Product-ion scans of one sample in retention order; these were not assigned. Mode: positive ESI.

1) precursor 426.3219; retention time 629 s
118.968 | 554; 159.115 | 837; 162.941 | 446; 198.973 | 797; 201.161 | 554; 235.123 | 783;
269.304 | 864; 296.195 | 688; 300.085 | 580; 338.169 | 688; 339.217 | 729; 340.229 | 567;
365.166 | 472; 373.215 | 797; 385.272 | 594; 385.331 | 594; 385.780 | 756; 391.343 | 648;
407.309 | 661; 421.885 | 500; 423.358 | 500; 426.319 | 999

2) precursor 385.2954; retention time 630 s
132.012 | 157; 175.914 | 96; 223.104 | 102; 225.193 | 112; 246.043 | 116; 255.908 | 104;
266.896 | 114; 295.966 | 94; 312.917 | 122; 323.005 | 116; 324.341 | 126; 326.844 | 122;
332.212 | 114; 341.026 | 118; 346.076 | 98; 351.018 | 130; 360.141 | 102; 362.016 | 100;
370.793 | 94; 382.363 | 120; 382.402 | 102; 385.292 | 999

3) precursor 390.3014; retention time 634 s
100.992 | 51; 175.034 | 59; 200.994 | 75; 258.897 | 50; 267.940 | 51; 304.872 | 49;
322.919 | 51; 324.796 | 50; 329.660 | 70; 330.386 | 51; 338.213 | 49; 339.906 | 82;
348.999 | 78; 349.178 | 65; 352.746 | 74; 361.759 | 92; 366.117 | 57; 370.254 | 48;
372.239 | 62; 372.320 | 66; 388.274 | 72; 390.296 | 999

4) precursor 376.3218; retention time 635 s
100.996 | 88; 116.053 | 110; 174.905 | 94; 187.944 | 96; 192.959 | 78; 194.821 | 76;
208.072 | 112; 234.132 | 52; 235.911 | 68; 267.104 | 106; 280.956 | 108; 300.944 | 102;
306.946 | 104; 309.210 | 76; 333.040 | 52; 334.206 | 90; 336.984 | 70; 337.189 | 70;
338.283 | 84; 348.256 | 72; 355.217 | 56; 376.317 | 999

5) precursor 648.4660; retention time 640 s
215.100 | 22; 321.230 | 23; 322.269 | 197; 323.275 | 28; 324.275 | 41; 325.270 | 28;
327.232 | 29; 337.018 | 24; 346.158 | 23; 348.286 | 26; 349.177 | 999; 350.177 | 163;
351.180 | 24; 351.932 | 24; 367.181 | 37; 376.340 | 22; 501.373 | 24; 556.790 | 24;
562.987 | 22; 566.866 | 26; 644.986 | 40; 646.676 | 23

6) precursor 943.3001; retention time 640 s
322.271 | 999; 323.277 | 234; 324.274 | 49; 327.243 | 31; 329.873 | 31; 330.900 | 52;
458.875 | 35; 468.173 | 33; 514.912 | 41; 599.194 | 32; 616.237 | 40; 644.010 | 160;
644.992 | 49; 645.025 | 36; 659.216 | 36; 734.758 | 46; 813.636 | 39; 838.378 | 32;
857.281 | 43; 894.444 | 35; 895.825 | 35; 920.667 | 36

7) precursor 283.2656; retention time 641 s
133.087 | 251; 172.881 | 212; 210.950 | 203; 231.115 | 320; 241.034 | 147; 253.114 | 277;
269.095 | 229; 273.985 | 212; 280.713 | 108; 283.266 | 999

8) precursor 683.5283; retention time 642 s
305.213 | 50; 322.215 | 60; 322.271 | 102; 326.236 | 110; 327.243 | 59; 338.236 | 999;
339.238 | 145; 342.229 | 64; 344.247 | 114; 348.257 | 56; 356.249 | 469; 357.246 | 120;
374.257 | 98; 382.224 | 86; 384.241 | 446; 385.247 | 160; 386.245 | 112; 402.252 | 169;
487.861 | 52; 637.516 | 210; 638.526 | 140; 683.525 | 656

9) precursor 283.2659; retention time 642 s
97.063 | 112; 121.109 | 105; 133.087 | 74; 185.074 | 84; 239.159 | 74; 240.951 | 67;
242.253 | 40; 242.805 | 67; 256.259 | 77; 283.263 | 999

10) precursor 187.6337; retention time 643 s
97.992 | 416; 99.950 | 335; 100.008 | 474; 118.019 | 999; 118.942 | 328; 118.963 | 350;
125.045 | 438; 128.891 | 387; 129.978 | 452; 134.095 | 467; 134.960 | 445; 135.098 | 350;
145.926 | 554; 149.118 | 875; 163.936 | 299; 171.096 | 460; 173.086 | 460; 178.918 | 241;
179.128 | 831; 181.957 | 467

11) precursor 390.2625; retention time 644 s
184.073 | 40; 198.976 | 61; 212.943 | 41; 288.887 | 42; 298.216 | 50; 308.147 | 47;
322.272 | 999; 323.276 | 172; 324.272 | 107; 324.312 | 60; 326.265 | 46; 330.227 | 106;
337.197 | 42; 341.228 | 46; 350.004 | 61; 352.246 | 43; 357.761 | 74; 361.233 | 41;
362.276 | 55; 371.760 | 57; 374.216 | 44; 388.263 | 77

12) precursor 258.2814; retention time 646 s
97.990 | 243; 133.050 | 239; 145.932 | 274; 147.042 | 191; 166.014 | 308; 166.080 | 230;
195.174 | 200; 196.924 | 174; 203.147 | 300; 207.929 | 200; 214.179 | 230; 215.107 | 261;
228.920 | 187; 230.900 | 195; 232.087 | 235; 234.909 | 209; 242.900 | 252; 258.278 | 999

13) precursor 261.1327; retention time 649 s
165.107 | 46; 179.893 | 59; 185.098 | 31; 188.096 | 72; 194.915 | 62; 194.936 | 69;
200.924 | 62; 203.065 | 68; 213.132 | 42; 220.937 | 129; 222.183 | 137; 226.210 | 73;
259.114 | 37; 259.291 | 73; 261.132 | 999

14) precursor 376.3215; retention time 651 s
137.965 | 53; 160.950 | 56; 170.958 | 74; 184.971 | 66; 199.032 | 66; 204.975 | 74;
205.919 | 62; 214.964 | 64; 288.955 | 69; 289.930 | 47; 290.893 | 53; 290.968 | 50;
295.179 | 60; 320.018 | 48; 324.925 | 50; 331.911 | 48; 339.235 | 50; 359.186 | 46;
371.886 | 68; 373.127 | 59; 374.281 | 50; 376.317 | 999

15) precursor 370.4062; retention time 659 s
156.176 | 128; 176.987 | 143; 184.211 | 123; 188.995 | 158; 190.163 | 174; 241.980 | 179;
254.925 | 135; 258.231 | 133; 274.136 | 174; 283.986 | 156; 295.066 | 138; 304.934 | 148;
307.986 | 169; 326.383 | 123; 329.006 | 140; 331.244 | 164; 341.004 | 169; 352.212 | 197;
352.328 | 123; 368.379 | 128; 368.415 | 153; 370.402 | 999

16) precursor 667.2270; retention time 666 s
156.137 | 117; 227.177 | 29; 267.133 | 40; 307.145 | 31; 343.213 | 40; 345.105 | 999;
346.106 | 267; 347.100 | 99; 348.102 | 30; 355.739 | 40; 361.161 | 38; 363.131 | 44;
380.343 | 37; 452.918 | 27; 488.868 | 32; 493.906 | 42; 498.943 | 35; 509.094 | 40;
548.789 | 37; 603.953 | 37; 610.893 | 30; 663.433 | 31

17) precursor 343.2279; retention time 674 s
149.132 | 89; 164.012 | 89; 183.795 | 118; 184.072 | 155; 206.966 | 104; 236.927 | 56;
257.902 | 77; 273.185 | 124; 277.176 | 89; 296.325 | 110; 299.196 | 164; 300.917 | 116;
302.105 | 116; 315.934 | 89; 327.160 | 100; 332.172 | 52; 341.210 | 56; 341.271 | 234;
343.225 | 999

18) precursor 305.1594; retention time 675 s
200.039 | 70; 223.164 | 131; 224.871 | 75; 246.940 | 102; 247.150 | 110; 258.170 | 112;
258.977 | 73; 265.162 | 110; 266.964 | 151; 280.189 | 108; 282.975 | 122; 283.018 | 81;
285.175 | 87; 302.285 | 52; 303.241 | 97; 305.157 | 999

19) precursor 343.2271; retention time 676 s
105.042 | 107; 175.005 | 65; 184.074 | 197; 242.963 | 49; 244.999 | 72; 250.260 | 133;
250.947 | 91; 253.884 | 51; 255.119 | 64; 262.251 | 80; 267.166 | 48; 288.160 | 75;
292.943 | 78; 298.175 | 77; 301.131 | 84; 302.209 | 90; 324.287 | 57; 326.880 | 120;
329.046 | 68; 341.224 | 84; 341.272 | 55; 343.223 | 999

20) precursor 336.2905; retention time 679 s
125.001 | 76; 150.130 | 82; 151.112 | 58; 184.075 | 84; 237.104 | 73; 246.903 | 60;
275.114 | 44; 277.216 | 60; 278.242 | 131; 279.249 | 68; 295.187 | 93; 296.130 | 54;
309.959 | 54; 336.287 | 999

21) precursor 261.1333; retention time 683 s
150.135 | 39; 180.949 | 80; 203.138 | 58; 209.917 | 55; 221.150 | 60; 222.184 | 78;
224.969 | 60; 240.188 | 34; 259.259 | 70; 261.130 | 999

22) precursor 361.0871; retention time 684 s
96.083 | 49; 114.922 | 36; 116.053 | 133; 124.997 | 39; 128.160 | 52; 149.057 | 39;
172.115 | 999; 173.113 | 130; 174.110 | 36; 184.082 | 55; 185.076 | 36; 193.158 | 46;
226.174 | 41; 246.040 | 43; 264.259 | 39; 268.260 | 44; 290.886 | 37; 297.066 | 39;
307.201 | 49; 310.100 | 38; 359.235 | 43; 361.082 | 84

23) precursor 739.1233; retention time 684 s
116.053 | 281; 117.055 | 48; 118.049 | 34; 124.998 | 38; 156.132 | 36; 172.115 | 999;
173.118 | 179; 184.072 | 46; 185.077 | 40; 240.034 | 35; 401.023 | 523; 402.022 | 119;
403.018 | 219; 404.025 | 83; 405.016 | 49; 419.030 | 64; 421.028 | 68; 422.028 | 53;
441.291 | 39; 690.864 | 32; 735.578 | 42; 739.115 | 633

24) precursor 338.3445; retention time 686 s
97.061 | 98; 100.110 | 115; 116.054 | 386; 150.899 | 79; 150.970 | 85; 165.169 | 98;
172.116 | 999; 172.892 | 53; 173.117 | 199; 174.019 | 74; 174.120 | 216; 200.075 | 83;
254.246 | 93; 277.255 | 68; 278.240 | 104; 289.205 | 64; 297.220 | 85; 297.955 | 70;
298.309 | 81; 338.341 | 240

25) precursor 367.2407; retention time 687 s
107.085 | 72; 156.134 | 102; 162.938 | 72; 173.119 | 82; 177.048 | 127; 179.091 | 129;
184.074 | 93; 187.014 | 111; 220.130 | 90; 241.841 | 88; 321.209 | 68; 326.078 | 72;
327.232 | 82; 328.945 | 68; 329.241 | 95; 334.279 | 77; 341.747 | 68; 344.867 | 70;
345.214 | 132; 364.858 | 107; 365.127 | 107; 367.237 | 999

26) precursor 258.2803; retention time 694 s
115.054 | 283; 160.943 | 159; 165.105 | 283; 176.020 | 312; 179.925 | 317; 198.121 | 197;
214.978 | 317; 227.060 | 264; 227.159 | 274; 256.261 | 245; 258.280 | 999

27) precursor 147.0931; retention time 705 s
78.899 | 121; 104.008 | 87; 104.049 | 125; 106.002 | 150; 116.966 | 91; 120.079 | 110;
121.032 | 91; 123.975 | 100; 124.015 | 123; 125.986 | 135; 128.947 | 130; 131.959 | 103;
132.080 | 137; 133.960 | 324; 134.093 | 130; 135.077 | 119; 135.103 | 999; 147.090 | 267

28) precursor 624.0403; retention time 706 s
190.976 | 25; 289.942 | 32; 291.940 | 28; 331.954 | 40; 353.959 | 20; 371.959 | 21;
393.970 | 79; 413.978 | 46; 415.977 | 32; 455.986 | 52; 475.993 | 46; 477.989 | 50;
478.986 | 27; 494.002 | 23; 540.004 | 139; 558.011 | 77; 622.030 | 999

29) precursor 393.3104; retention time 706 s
213.161 | 89; 226.219 | 181; 227.218 | 108; 246.903 | 96; 249.084 | 87; 265.273 | 92;
265.960 | 79; 278.151 | 106; 286.231 | 77; 295.199 | 63; 301.224 | 68; 315.269 | 70;
343.209 | 67; 358.002 | 80; 364.250 | 72; 374.108 | 63; 377.971 | 123; 385.776 | 96;
387.283 | 62; 390.296 | 67; 391.760 | 97; 393.309 | 999

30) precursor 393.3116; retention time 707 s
120.079 | 54; 130.930 | 58; 161.959 | 57; 184.068 | 53; 207.095 | 50; 226.216 | 107;
227.237 | 60; 264.267 | 66; 266.262 | 67; 282.276 | 94; 328.256 | 79; 353.286 | 70;
360.016 | 72; 362.213 | 50; 363.851 | 88; 369.021 | 55; 372.247 | 63; 386.320 | 69;
391.185 | 55; 391.256 | 53; 391.343 | 71; 393.310 | 999

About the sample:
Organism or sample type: Streptococcus parasanguinis
Mass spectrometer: maXis
Run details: material: biofilm extract
Title: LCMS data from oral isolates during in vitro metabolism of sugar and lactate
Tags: oral bacteria
